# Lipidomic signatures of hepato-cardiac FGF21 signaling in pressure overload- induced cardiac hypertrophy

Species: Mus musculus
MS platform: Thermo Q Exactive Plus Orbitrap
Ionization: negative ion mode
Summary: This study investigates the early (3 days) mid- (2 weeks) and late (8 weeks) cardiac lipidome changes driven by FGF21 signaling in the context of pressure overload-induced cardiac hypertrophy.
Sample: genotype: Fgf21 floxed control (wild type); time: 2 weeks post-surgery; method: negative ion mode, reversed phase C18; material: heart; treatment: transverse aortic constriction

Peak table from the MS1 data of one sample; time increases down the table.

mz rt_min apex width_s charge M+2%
760.5297 9.28 8.8e6 13 1 13
838.5608 9.36 6.7e5 26 - -
854.5924 9.37 7.7e7 13 1 15
858.6041 9.39 5.0e5 10 - -
832.5994 9.40 9.8e5 19 - -
857.6015 9.42 2.5e6 12 - -
766.5405 9.42 6.0e5 21 - -
794.5714 9.42 5.1e5 12 1 -
724.5296 9.44 2.6e6 19 1 13
881.6115 9.53 5.0e6 18 - -
880.6082 9.56 9.8e6 17 - -
890.4653 9.56 9.7e6 18 - -
882.6142 9.57 1.8e6 16 1 -
892.4705 9.57 1.8e6 18 1 -
794.5511 9.57 1.7e6 14 1 -
913.5831 9.61 5.2e5 6 1 -
790.5406 9.64 4.3e8 15 1 14
891.4684 9.65 5.4e6 18 - -
888.4720 9.65 6.0e5 17 - -
816.5558 9.67 1.0e7 6 1 16
788.5464 9.67 3.8e6 8 1 -
608.5267 9.67 1.1e6 7 1 -
200.8579 9.68 4.6e5 5 - -
690.5089 9.71 1.1e6 7 1 11
939.4706 9.71 5.8e5 26 1 -
892.6085 9.73 6.8e5 8 1 16
736.5300 9.74 5.4e5 9 1 -
750.5363 9.76 7.0e5 13 - -
777.5573 9.76 5.1e5 11 - -
748.5297 9.79 4.7e6 12 1 -
775.5507 9.79 4.2e6 12 1 -
762.5453 9.79 6.3e5 9 1 -
862.5977 9.82 2.3e6 11 1 17
766.5405 9.83 1.2e6 8 1 -
770.5727 9.85 6.1e5 12 - -
830.5936 9.86 9.2e7 13 1 14
724.5299 9.87 1.4e6 9 1 -
778.5406 9.88 5.6e5 11 1 14
979.5227 9.88 4.1e5 20 - -
718.5312 9.89 6.4e5 15 - -
